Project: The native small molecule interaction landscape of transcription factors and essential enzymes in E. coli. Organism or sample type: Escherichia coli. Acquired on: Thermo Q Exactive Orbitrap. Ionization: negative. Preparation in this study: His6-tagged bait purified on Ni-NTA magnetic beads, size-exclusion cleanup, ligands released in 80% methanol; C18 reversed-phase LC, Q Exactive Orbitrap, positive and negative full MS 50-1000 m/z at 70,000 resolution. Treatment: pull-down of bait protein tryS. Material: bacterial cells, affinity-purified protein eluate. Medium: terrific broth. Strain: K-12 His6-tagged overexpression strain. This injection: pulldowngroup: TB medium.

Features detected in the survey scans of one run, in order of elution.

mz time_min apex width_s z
200.894 2.21 1.9e4 73 -
160.948 2.21 1.6e4 28 -
176.894 2.21 1.2e4 31 -
240.887 2.23 3.8e4 87 -
214.908 2.23 3.7e4 79 -
149.933 2.23 1.7e4 59 -
182.930 2.25 2.6e4 38 -
156.951 2.25 1.1e4 24 -
281.160 2.27 1.5e4 86 -
186.157 2.27 1.4e4 24 -
125.899 2.29 1.5e4 9 -
355.340 2.32 1.5e4 63 -
116.024 2.32 1.2e4 8 -
162.076 2.34 2.7e4 289 -
225.076 2.34 1.0e4 8 -
298.246 2.34 9.9e3 14 -
221.118 2.36 1.3e4 13 -
215.905 2.38 3.7e4 78 -
458.825 2.38 1.1e4 9 -
664.746 2.40 1.1e4 18 -
114.055 2.42 3.1e4 330 -
193.923 2.42 1.6e4 60 -
134.922 2.42 1.3e4 51 -
148.039 2.42 9.9e3 9 -
280.880 2.44 2.7e4 96 -
145.040 2.44 1.1e4 12 -
285.134 2.47 1.4e4 38 -
131.045 2.47 1.1e4 17 -
130.925 2.49 2.4e4 60 -
125.899 2.51 1.7e4 17 -
143.914 2.51 1.4e4 12 -
134.023 2.51 1.1e4 24 -
313.165 2.53 1.1e4 12 -
214.189 2.55 1.1e4 17 -
426.837 2.55 1.0e4 13 -
191.070 2.57 1.2e4 33 -
458.826 2.57 1.1e4 10 -
116.024 2.57 1.1e4 32 -
214.942 2.57 1.0e4 24 -
270.812 2.59 6.5e4 230 -
386.845 2.59 1.9e4 81 -
452.816 2.59 1.8e4 71 -
321.870 2.59 1.7e4 85 -
133.065 2.59 1.5e4 92 -
297.959 2.59 1.1e4 18 -
402.006 2.59 1.1e4 9 -
168.910 2.61 1.5e4 26 -
265.144 2.61 9.4e3 15 -
192.925 2.64 2.1e4 69 -
251.128 2.64 1.2e4 33 -
121.069 2.66 1.2e4 6 -
492.808 2.68 1.2e4 53 -
484.850 2.70 1.0e4 17 -
558.780 2.72 1.5e4 59 -
201.149 2.72 1.4e4 47 -
255.087 2.72 1.1e4 30 -
123.027 2.72 1.1e4 12 -
147.044 2.72 1.1e4 6 -
178.071 2.74 4.8e4 86 -
224.077 2.74 3.1e4 78 -
117.045 2.74 1.4e4 45 -
242.212 2.74 1.2e4 21 -
107.016 2.74 1.1e4 10 -
209.154 2.76 1.4e4 50 -
157.013 2.76 1.2e4 22 -
285.271 2.81 9.5e3 8 -
176.894 2.83 1.3e4 15 -
144.990 2.83 1.2e4 17 -
244.985 2.83 1.1e4 33 -
196.024 2.87 1.6e4 40 -
134.045 2.87 1.4e4 41 -
135.970 2.87 1.3e4 18 -
169.122 2.89 3.2e4 341 -
123.055 2.89 1.2e4 13 -
225.185 2.91 1.9e4 201 -
127.014 2.94 1.7e4 159 -
270.215 2.94 1.6e4 90 -
221.118 2.94 1.1e4 19 -
313.931 2.96 1.7e4 31 -
142.899 2.98 1.2e4 14 -
350.838 2.98 9.8e3 10 -
118.050 3.00 3.0e4 104 -
227.986 3.00 1.1e4 15 -
1281.976 3.00 1.1e4 9 -
182.045 3.00 1.0e4 12 -
125.899 3.02 3.0e4 14 -
341.288 3.02 1.6e4 151 -
205.086 3.02 1.0e4 24 -
132.995 3.04 1.3e4 10 -
120.080 3.04 1.1e4 10 -
168.102 3.06 1.5e4 85 -
297.134 3.06 1.1e4 8 -
226.108 3.08 1.6e4 45 -
121.069 3.08 1.1e4 10 -
137.096 3.08 1.1e4 9 -
269.078 3.11 2.4e4 29 -
215.009 3.11 1.5e4 15 -
125.899 3.13 4.6e4 6 -
157.032 3.13 3.5e4 35 -
300.018 3.13 2.0e4 28 -
157.013 3.13 1.3e4 17 -
306.859 3.15 1.7e4 8 -
247.170 3.15 1.4e4 51 -
161.063 3.15 1.1e4 31 -
112.998 3.17 4.1e4 337 -
204.087 3.19 1.4e4 47 -
152.985 3.19 1.3e4 17 -
144.029 3.19 1.2e4 10 -
125.034 3.21 2.2e4 219 -
330.308 3.21 1.7e4 106 -
298.247 3.21 9.9e3 14 -
309.170 3.23 1.1e4 14 -
144.074 3.26 1.9e4 188 -
223.097 3.26 1.4e4 27 -
116.024 3.26 1.1e4 12 -
242.103 3.30 2.1e4 59 -
158.992 3.30 2.1e4 97 -
258.134 3.30 1.8e4 36 -
249.098 3.30 1.8e4 35 -
237.087 3.30 1.7e4 9 -
201.039 3.30 1.7e4 24 -
181.013 3.30 1.6e4 9 -
192.925 3.30 1.5e4 14 -
227.986 3.30 1.5e4 22 -
235.133 3.36 2.7e4 326 -
107.016 3.36 1.3e4 9 -
123.007 3.38 4.0e4 353 -
283.191 3.38 1.8e4 154 -
293.175 3.38 1.4e4 12 -
297.959 3.38 1.3e4 10 -
125.899 3.41 7.1e4 21 -
215.128 3.41 4.6e4 370 -
150.956 3.41 2.5e4 62 -
180.066 3.41 2.5e4 194 -
270.888 3.41 2.3e4 127 -
116.938 3.41 2.1e4 140 -
261.098 3.41 1.7e4 47 -
196.024 3.41 1.6e4 17 -
286.002 3.41 1.6e4 63 -
256.119 3.41 1.4e4 9 -
216.095 3.41 1.3e4 13 -
230.103 3.43 7.3e4 19 -
188.092 3.43 3.3e4 44 -
235.118 3.43 2.4e4 157 -
303.108 3.43 1.5e4 13 -
144.054 3.43 1.5e4 101 -
355.340 3.45 1.5e4 24 -
167.107 3.45 1.5e4 87 -
199.006 3.47 1.6e4 12 -
250.144 3.47 1.4e4 86 -
209.154 3.47 1.3e4 31 -
183.014 3.47 1.2e4 8 -
468.855 3.49 1.7e4 31 -
116.042 3.49 1.6e4 79 -
179.091 3.49 1.3e4 14 -
112.039 3.51 5.1e4 402 -
275.150 3.51 2.1e4 95 -
192.066 3.51 1.4e4 40 -
242.212 3.51 1.4e4 9 -
239.060 3.51 1.2e4 14 -
198.936 3.53 1.4e4 12 -
132.995 3.53 1.1e4 12 -
109.028 3.55 1.7e4 138 -
169.069 3.55 1.5e4 85 -
245.139 3.55 1.3e4 10 -
210.040 3.55 1.3e4 8 -
256.082 3.58 2.7e4 17 -
133.065 3.58 1.5e4 23 -
137.096 3.58 1.5e4 26 -
211.060 3.58 1.4e4 32 -
148.039 3.58 1.1e4 13 -
436.844 3.60 1.7e4 19 -
134.060 3.60 1.4e4 10 -
1381.969 3.62 1.4e4 5 -
271.228 3.62 1.4e4 32 -
281.139 3.62 1.3e4 14 -
161.117 3.62 1.1e4 10 -
305.124 3.64 2.6e4 55 -
189.127 3.64 1.6e4 101 -
293.175 3.64 1.2e4 8 -
291.145 3.66 6.4e4 24 -
118.903 3.66 2.2e4 41 -
319.139 3.66 2.1e4 31 -
227.986 3.66 1.6e4 6 -
116.906 3.68 2.4e4 27 -
141.029 3.68 1.5e4 40 -
194.081 3.68 1.3e4 24 -
270.134 3.70 1.8e4 9 -
277.165 3.70 1.7e4 6 -
209.118 3.70 1.6e4 12 -
179.019 3.70 1.3e4 28 -
237.134 3.73 1.9e4 218 -
219.050 3.73 1.2e4 14 -
167.034 3.75 6.4e4 15 -
293.124 3.75 3.4e4 18 -
328.049 3.75 2.2e4 8 -
317.124 3.75 1.9e4 70 -
127.002 3.75 1.6e4 117 -
226.994 3.77 3.8e4 8 -
239.067 3.77 2.8e4 8 -
